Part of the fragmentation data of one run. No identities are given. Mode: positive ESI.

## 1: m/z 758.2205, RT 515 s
strong (>30%): 758.220
medium (5-30%): 281.049 503.104 429.087 341.017 184.072
weak (<5%): 355.069 415.036 221.084 147.065 207.031 326.962 295.105 755.796

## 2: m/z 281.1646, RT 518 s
strong (>30%): 151.027 150.026 149.022
medium (5-30%): 281.167 207.092 206.087

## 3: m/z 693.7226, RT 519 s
strong (>30%): 414.273 658.585 415.274 630.612 88.114 413.262 301.142
medium (5-30%): 648.634 302.142 676.579 606.626 339.287 630.641 262.254 395.355 340.292 303.147 606.601

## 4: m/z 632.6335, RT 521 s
strong (>30%): 632.630
medium (5-30%): 614.621 266.281
weak (<5%): 268.293 284.298 264.263 366.379 630.613

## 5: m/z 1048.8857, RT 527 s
strong (>30%): 658.609 1048.883
medium (5-30%): 413.270

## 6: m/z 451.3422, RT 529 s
strong (>30%): 451.344 59.062
medium (5-30%): 173.079 60.066 261.976 102.124
weak (<5%): 301.132 60.081 102.131 296.916 88.111 61.084

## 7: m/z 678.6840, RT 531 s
strong (>30%): 678.682
medium (5-30%): 59.063
weak (<5%): 661.453 660.649 620.637 643.546 580.536 339.284 133.081 335.257 580.569 379.326 661.629

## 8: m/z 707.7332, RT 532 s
strong (>30%): 707.731
medium (5-30%): 524.470 88.112 429.238 672.625
weak (<5%): 672.589 647.572 434.337 523.476 630.535 523.461 620.598 620.643 184.077 462.368 630.550 413.257 409.337

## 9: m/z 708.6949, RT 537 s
strong (>30%): 708.690 575.502
medium (5-30%): 435.346 411.345 59.063 409.329 632.630 603.534
weak (<5%): 437.360 650.642 463.374 547.473 263.236 264.268 706.434

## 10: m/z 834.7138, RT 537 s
strong (>30%): 834.715
medium (5-30%): 537.451 521.456 561.453 563.466 589.483 817.692 355.071 775.523 357.065 535.437 547.472 356.071 184.073
weak (<5%): 575.510 591.497 281.052 651.536

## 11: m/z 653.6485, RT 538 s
strong (>30%): 635.641 653.654
medium (5-30%): 265.272 266.274 264.268 617.637

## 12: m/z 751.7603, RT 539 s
strong (>30%): 751.764 710.385 102.128
medium (5-30%): 88.113 632.631 650.647
weak (<5%): 694.354 711.389

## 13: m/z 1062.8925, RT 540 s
strong (>30%): 672.625 1062.901
medium (5-30%): 413.267

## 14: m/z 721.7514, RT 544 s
strong (>30%): 721.755
medium (5-30%): 88.112 397.274 634.647 580.538 59.062
weak (<5%): 686.612 451.217 616.638

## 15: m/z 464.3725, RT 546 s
strong (>30%): 464.371 74.098
medium (5-30%): 447.116
weak (<5%): 149.023 431.076 423.334 377.238

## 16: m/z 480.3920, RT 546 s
strong (>30%): 480.395 88.112
medium (5-30%): 89.116 167.993 463.412
weak (<5%): 462.269 90.120

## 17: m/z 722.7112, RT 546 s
strong (>30%): 722.712
medium (5-30%): 425.364 59.062 449.367 423.343 575.501
weak (<5%): 463.384 589.513 705.486 561.485 437.363 646.655 451.369 477.391 521.453 535.466 533.457 369.351

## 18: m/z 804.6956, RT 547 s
strong (>30%): 414.267 413.264
medium (5-30%): 184.072 575.498 621.482 745.475 573.481 577.522 573.504 787.648 88.113 495.446

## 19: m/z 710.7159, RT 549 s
strong (>30%): 521.455 493.423 465.392 439.376 411.345 437.361
medium (5-30%): 467.408 549.487 710.713

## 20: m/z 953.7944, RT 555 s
strong (>30%): 640.626 953.794 675.664 279.158
medium (5-30%): 658.638 205.084 360.351

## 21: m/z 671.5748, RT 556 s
strong (>30%): 671.579 369.350
medium (5-30%): 636.598 393.300
weak (<5%): 313.274 303.226 341.299 367.335

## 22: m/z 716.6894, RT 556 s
strong (>30%): 716.690
medium (5-30%): 59.062
weak (<5%): 714.404

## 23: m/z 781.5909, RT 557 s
strong (>30%): 781.580 680.621
medium (5-30%): 578.522
weak (<5%): 577.519 722.478 552.499 550.485 598.484 599.500 764.647

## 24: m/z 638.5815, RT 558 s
strong (>30%): 620.659 621.308 269.305
medium (5-30%): 268.298 339.284 509.191 603.533 621.626 270.307 369.398 287.316 369.380 618.647 603.593 636.655 621.561 565.226
weak (<5%): 269.329

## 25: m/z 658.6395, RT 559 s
strong (>30%): 640.628
medium (5-30%): 658.646 360.351

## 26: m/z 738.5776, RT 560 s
strong (>30%): 680.618 440.383 464.382 577.507 551.496 438.364 465.381 605.538 439.376
medium (5-30%): 441.386 550.488 466.398 437.358 576.497 467.393 493.414 703.574 492.408

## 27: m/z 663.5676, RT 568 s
strong (>30%): 663.564 369.348 607.390 495.262 551.332
medium (5-30%): 295.228 439.204 277.214

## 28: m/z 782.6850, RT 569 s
strong (>30%): 551.500 523.468 184.073
medium (5-30%): 88.112 723.486 599.503
weak (<5%): 765.657

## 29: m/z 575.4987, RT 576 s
strong (>30%): 575.499
medium (5-30%): 280.162 279.158 149.022 205.084 206.088
weak (<5%): 150.028 149.132 515.201

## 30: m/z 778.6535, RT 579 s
strong (>30%): 743.616 575.499 481.422
medium (5-30%): 507.436 473.326 505.425 761.632 479.409 221.046 519.439 535.471 547.473 725.610 760.749 561.488 461.283 491.341 237.040

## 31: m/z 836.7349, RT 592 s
strong (>30%): 836.741 577.516
medium (5-30%): 549.486 88.113 551.499 523.468 605.547
weak (<5%): 819.705 579.530 563.467

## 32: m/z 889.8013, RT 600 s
strong (>30%): 578.521 577.517 872.740
medium (5-30%): 576.503 616.499

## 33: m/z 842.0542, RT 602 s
strong (>30%): 553.521 554.510 525.471 575.506 88.113 184.075 577.500 825.678
medium (5-30%): 741.024 524.490 823.845 571.469 545.422 575.484 552.756 547.466 554.533 552.505

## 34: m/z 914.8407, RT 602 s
strong (>30%): 603.533
medium (5-30%): 897.753 615.498 601.517 88.113

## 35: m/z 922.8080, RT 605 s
strong (>30%): 576.505 577.509 905.749 575.500 625.512
medium (5-30%): 649.509 601.508 600.505 624.503 648.505 623.492 599.500 602.518 603.524 627.527 651.522 622.487 574.489

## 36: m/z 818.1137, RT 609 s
strong (>30%): 551.505 547.471 184.072 523.468 577.534 545.442 521.454 545.467 799.702
medium (5-30%): 600.512 801.705 579.510 551.533 523.482 521.480 185.071 573.469 760.573

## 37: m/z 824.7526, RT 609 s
strong (>30%): 824.749
medium (5-30%): 551.485 550.481 549.476 579.513 578.511 552.491 525.468 524.466 526.477 553.501 577.508 523.461
weak (<5%): 527.483 548.474 522.460 576.505 580.529

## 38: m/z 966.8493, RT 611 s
strong (>30%): 966.839
medium (5-30%): 577.514 88.113
weak (<5%): 949.787 575.509 599.494 313.268 655.566

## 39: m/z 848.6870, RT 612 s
strong (>30%): 575.493 550.489 574.489 551.492 576.504 577.508 549.481 831.733 548.474 603.524 573.487 602.521
medium (5-30%): 547.471 813.724 601.518 846.052 552.505 553.509

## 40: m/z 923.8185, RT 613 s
strong (>30%): 602.522 906.762 601.519 626.522 624.507 650.523 576.507
medium (5-30%): 625.519 575.504 623.504 649.519 604.538 339.290 287.238 603.534 888.753 337.275 313.258

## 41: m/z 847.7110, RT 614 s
strong (>30%): 574.489 550.489 573.485 576.504 552.505 549.486 575.501 551.502
medium (5-30%): 830.729 548.475 602.521 547.471 578.521 812.717 601.516 313.273 577.517
weak (<5%): 261.221

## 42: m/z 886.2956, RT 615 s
strong (>30%): 886.291 564.500 867.829 581.832 563.501 868.841
medium (5-30%): 613.890 868.740 869.740 565.504 599.500 612.506 600.500 576.507 590.515 613.513 587.487 264.267

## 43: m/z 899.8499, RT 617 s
strong (>30%): 882.758 602.518 600.503 601.515 599.500 604.534 626.520 576.505
medium (5-30%): 603.533 575.501 625.517 864.750 628.536 578.520 896.916 577.518 550.490 339.289

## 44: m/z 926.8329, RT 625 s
strong (>30%): 604.537 605.540 909.780 627.526 626.521 603.532 653.539 578.521
medium (5-30%): 579.523 625.514 652.535 577.518 629.540 628.537 624.507 339.288 340.292 287.237

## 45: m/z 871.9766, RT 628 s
strong (>30%): 575.509 576.503 574.488 573.480 854.730 599.502 598.478 855.755 601.507 577.514
medium (5-30%): 550.486 600.505 549.492 854.764 573.501 600.488 578.500 572.467

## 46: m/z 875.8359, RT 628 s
strong (>30%): 602.520 576.504 578.519 601.516 575.500 577.515 858.760
medium (5-30%): 604.533 603.535 840.751 552.506 263.236 574.491 872.996 313.273 551.502 264.240
weak (<5%): 339.289

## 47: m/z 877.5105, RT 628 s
strong (>30%): 603.524 577.510 578.516 579.524 604.528 602.521 576.505 580.528
medium (5-30%): 860.767 575.500 601.516 859.759 605.538
weak (<5%): 606.544 553.508

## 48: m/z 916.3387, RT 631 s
strong (>30%): 916.339 611.878 612.885
medium (5-30%): 613.890
weak (<5%): 610.871 614.894

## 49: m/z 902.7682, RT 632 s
strong (>30%): 603.526 885.780 602.522 629.541 578.521 579.525 605.541 628.535 601.514 604.536
medium (5-30%): 577.517 600.505 552.505 607.556 553.507 867.769 627.534 606.552

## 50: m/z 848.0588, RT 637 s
strong (>30%): 550.494 574.496 576.498 575.488 575.513 577.525 548.485 573.483 830.861 549.478
medium (5-30%): 550.466 551.523 602.506 830.739 552.510 760.583 576.527 577.502

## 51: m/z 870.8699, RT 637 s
strong (>30%): 870.860
medium (5-30%): 614.622 264.268
weak (<5%): 855.746 853.754 392.395 597.492 573.493 586.589 588.504 575.495 575.514

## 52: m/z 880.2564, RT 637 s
strong (>30%): 579.524 580.527 605.540 606.543 578.521
medium (5-30%): 604.536 577.514 581.533 603.533 862.786

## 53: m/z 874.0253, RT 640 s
strong (>30%): 576.507 600.503 575.501 856.752 574.490
medium (5-30%): 601.520 599.507 591.539 602.518 577.518 573.482 603.533 578.517 838.752 551.503 578.540 552.496 313.277

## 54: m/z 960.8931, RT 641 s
strong (>30%): 960.893
medium (5-30%): 102.128 88.113
weak (<5%): 925.785 943.799

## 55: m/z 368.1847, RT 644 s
strong (>30%): 88.113 89.115
medium (5-30%): 147.113 323.317 102.130
weak (<5%): 186.984 323.293 161.136 95.082

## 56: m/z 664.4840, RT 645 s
strong (>30%): 369.349
medium (5-30%): 552.328 608.394 629.547 496.259 161.129 551.326 175.146 647.527 496.285

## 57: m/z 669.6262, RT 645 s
strong (>30%): 371.357 370.354 669.626 372.360
medium (5-30%): 369.351

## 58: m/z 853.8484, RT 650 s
strong (>30%): 580.538 552.507 579.534 551.504

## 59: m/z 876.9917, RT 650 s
strong (>30%): 577.518 603.534
medium (5-30%): 575.503 579.532
weak (<5%): 859.768

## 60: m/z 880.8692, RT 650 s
strong (>30%): 607.555 579.525 606.552 578.521 581.539 580.536 577.517 605.550
medium (5-30%): 551.501 863.798 878.013

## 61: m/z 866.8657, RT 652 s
strong (>30%): 579.533
medium (5-30%): 565.519 593.550 581.114
weak (<5%): 253.253 581.476

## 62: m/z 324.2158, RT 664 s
strong (>30%): 324.220 149.023 279.160
medium (5-30%): 205.084
weak (<5%): 86.099 307.180 307.208 279.183

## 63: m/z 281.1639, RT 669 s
strong (>30%): 151.028 150.026 149.023
medium (5-30%): 281.164 207.092 206.088

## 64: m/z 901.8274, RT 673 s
strong (>30%): 602.524 604.536 601.519 603.534
medium (5-30%): 884.775 628.533 577.515 578.519
weak (<5%): 600.501

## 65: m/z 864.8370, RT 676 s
strong (>30%): 591.564 565.545 577.513
medium (5-30%): 563.535 847.817 593.587 579.527 605.552 563.496 782.564
weak (<5%): 619.594

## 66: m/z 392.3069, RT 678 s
strong (>30%): 149.023 150.026
medium (5-30%): 167.033 280.161 168.036
weak (<5%): 279.159

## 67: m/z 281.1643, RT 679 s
strong (>30%): 151.028 150.026 149.023
medium (5-30%): 281.164 207.090 206.089
weak (<5%): 205.085

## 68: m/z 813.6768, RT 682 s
strong (>30%): 813.677
medium (5-30%): 184.072
weak (<5%): 753.594 795.709 185.075 811.082

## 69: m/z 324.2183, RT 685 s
strong (>30%): 324.214 149.022 279.157
medium (5-30%): 205.083
weak (<5%): 307.211 307.252

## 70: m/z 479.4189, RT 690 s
strong (>30%): 88.112
medium (5-30%): 89.116

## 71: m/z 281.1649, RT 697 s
strong (>30%): 151.028 150.026 149.022
medium (5-30%): 281.163 207.091 206.087

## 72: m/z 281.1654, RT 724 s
strong (>30%): 151.028 150.026 149.023
medium (5-30%): 281.164 207.091 206.089

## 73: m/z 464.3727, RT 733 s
strong (>30%): 464.373 74.098
medium (5-30%): 447.117
weak (<5%): 431.090 429.086 88.112

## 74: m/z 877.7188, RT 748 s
strong (>30%): 578.520 604.532 577.516
medium (5-30%): 603.532 860.771
weak (<5%): 576.502

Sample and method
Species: Homo sapiens
Study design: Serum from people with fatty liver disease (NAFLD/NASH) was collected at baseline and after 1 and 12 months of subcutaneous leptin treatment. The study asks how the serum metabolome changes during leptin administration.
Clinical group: fatty liver disease (NAFLD)
Treatment: subcutaneous leptin
Material: serum
Method: positive mode QTOF
Time: 12 months
Data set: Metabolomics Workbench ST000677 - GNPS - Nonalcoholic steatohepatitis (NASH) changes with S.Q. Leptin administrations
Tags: Metabolomics Workbench, ST000677, MS analysis
